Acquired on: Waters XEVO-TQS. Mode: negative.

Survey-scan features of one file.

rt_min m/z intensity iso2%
6.42 410.235 6.7e6 -
6.42 409.723 6.5e6 -
6.42 410.299 6.5e6 -
6.42 336.924 6.3e6 -
6.42 336.988 5.9e6 -
6.42 62.275 5.8e6 -
6.42 410.107 5.8e6 -
6.42 337.372 5.3e6 -
6.42 336.796 5.0e6 -
6.42 410.491 4.7e6 -
6.42 410.427 4.6e6 -
6.42 336.668 3.6e6 -
6.42 212.895 2.4e6 -
6.42 316.307 2.3e6 -
6.46 410.171 9.6e6 -
6.46 337.180 9.2e6 -
6.46 337.116 7.5e6 -
6.46 409.787 7.2e6 -
6.46 337.244 7.1e6 -
6.46 409.979 7.1e6 -
6.46 336.860 6.9e6 -
6.46 337.308 6.6e6 -
6.46 337.564 3.7e6 -
6.46 410.555 2.6e6 -
6.49 674.328 9.9e6 -
6.49 674.008 9.7e6 -
6.49 393.012 8.3e6 -
6.49 393.204 6.7e6 -
6.49 675.096 6.4e6 -
6.49 182.670 6.2e6 -
6.49 169.287 5.7e6 -
6.49 393.332 5.7e6 -
6.49 352.867 5.2e6 -
6.49 675.480 5.2e6 -
6.49 183.311 5.0e6 -
6.49 353.315 4.2e6 -
6.53 393.268 6.3e6 -
6.53 328.536 6.1e6 -
6.53 392.948 6.0e6 -
6.53 393.076 5.8e6 -
6.53 392.884 5.8e6 -
6.53 393.460 4.4e6 -
6.53 353.123 4.3e6 -
6.53 393.396 4.1e6 -
6.53 392.692 3.7e6 -
6.53 392.756 3.6e6 -
6.53 365.289 2.5e6 -
6.56 168.454 5.4e6 -
6.56 352.675 2.8e6 -
6.59 168.646 9.3e6 -
6.59 168.838 8.9e6 -
6.59 168.774 8.8e6 -
6.59 393.140 6.8e6 -
6.59 392.820 5.4e6 -
6.59 353.507 3.2e6 -
6.63 168.518 6.5e6 -
6.63 212.959 2.2e6 -
6.66 168.966 9.8e6 -
6.66 169.158 9.5e6 -
6.66 169.094 9.3e6 -
6.66 169.222 8.4e6 -
6.66 233.066 4.3e6 -
6.66 135.731 4.2e6 -
6.66 212.831 2.1e6 -
6.70 168.710 9.5e6 -
6.70 168.582 8.2e6 -
6.70 168.902 7.3e6 -
6.70 135.859 4.4e6 -
6.70 169.351 3.9e6 -
6.73 342.367 9.4e6 -
6.73 342.046 9.0e6 -
6.73 342.174 8.8e6 -
6.73 342.238 8.1e6 -
6.73 342.302 7.6e6 -
6.73 367.273 7.5e6 -
6.73 367.337 7.4e6 -
6.73 424.321 6.6e6 -
6.73 367.081 6.4e6 -
6.73 424.193 6.1e6 -
6.73 424.001 6.0e6 -
6.73 424.385 6.0e6 -
6.73 342.430 5.0e6 -
6.73 249.458 3.5e6 -
6.76 423.809 6.5e6 -
6.76 424.129 6.0e6 -
6.76 424.065 5.6e6 -
6.76 423.745 5.4e6 -
6.76 423.873 5.1e6 -
6.76 423.681 4.8e6 -
6.76 424.257 4.8e6 -
6.76 136.051 4.1e6 -
6.76 135.923 3.6e6 -
6.76 158.912 3.2e6 -
6.80 146.425 9.9e6 -
6.80 147.258 8.7e6 -
6.80 147.322 5.5e6 -
6.80 305.358 5.1e6 -
6.80 304.333 5.1e6 -
6.80 158.848 4.7e6 -
6.80 434.629 4.4e6 -
